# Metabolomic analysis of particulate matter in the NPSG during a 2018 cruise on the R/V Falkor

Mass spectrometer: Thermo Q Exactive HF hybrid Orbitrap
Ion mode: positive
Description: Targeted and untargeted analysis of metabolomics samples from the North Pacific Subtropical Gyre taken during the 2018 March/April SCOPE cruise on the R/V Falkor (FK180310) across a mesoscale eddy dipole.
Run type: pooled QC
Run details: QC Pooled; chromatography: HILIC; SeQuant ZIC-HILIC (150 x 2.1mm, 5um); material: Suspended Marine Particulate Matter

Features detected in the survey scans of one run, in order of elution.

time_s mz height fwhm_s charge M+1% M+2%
84 137.060 4.5e4 7 - - -
85 122.072 6.2e4 58 - - -
86 281.137 5.4e4 8 - - -
86 336.326 4.5e4 10 - - -
86 228.131 4.4e4 10 - - -
86 106.065 5.1e4 8 - - -
86 147.984 4.5e4 11 - - -
87 175.112 5.8e4 49 - - -
87 332.170 5.6e4 22 - - -
87 434.239 5.0e4 14 - - -
88 149.133 5.7e4 24 - - -
90 321.210 5.1e4 18 - - -
90 60.064 4.2e4 7 - - -
91 128.577 4.8e4 8 - - -
92 73.532 6.4e4 7 - - -
92 179.143 6.3e4 40 - - -
92 357.190 6.1e4 46 - - -
93 353.157 1.2e5 9 - - -
93 221.117 5.6e4 5 - - -
93 137.107 5.5e4 40 - - -
93 295.115 4.7e4 14 - - -
94 460.269 8.2e4 6 - - -
94 129.332 4.3e4 8 - - -
95 309.131 1.7e5 8 - - -
95 140.107 6.2e4 6 - - -
95 112.087 4.7e4 12 - - -
96 287.148 1.0e5 78 - - -
96 415.211 8.1e4 9 - - -
96 406.280 5.8e4 14 - - -
96 367.173 5.4e4 15 - - -
96 101.071 5.3e4 5 - - -
96 309.169 4.4e4 19 - - -
96 259.148 7.5e4 5 - - -
96 397.183 5.2e4 9 - - -
96 292.139 4.5e4 17 - - -
97 306.228 5.8e4 14 - - -
97 446.275 5.0e4 5 - - -
97 157.170 4.8e4 5 - - -
98 263.149 8.7e4 5 - - -
98 300.217 7.5e4 6 - - -
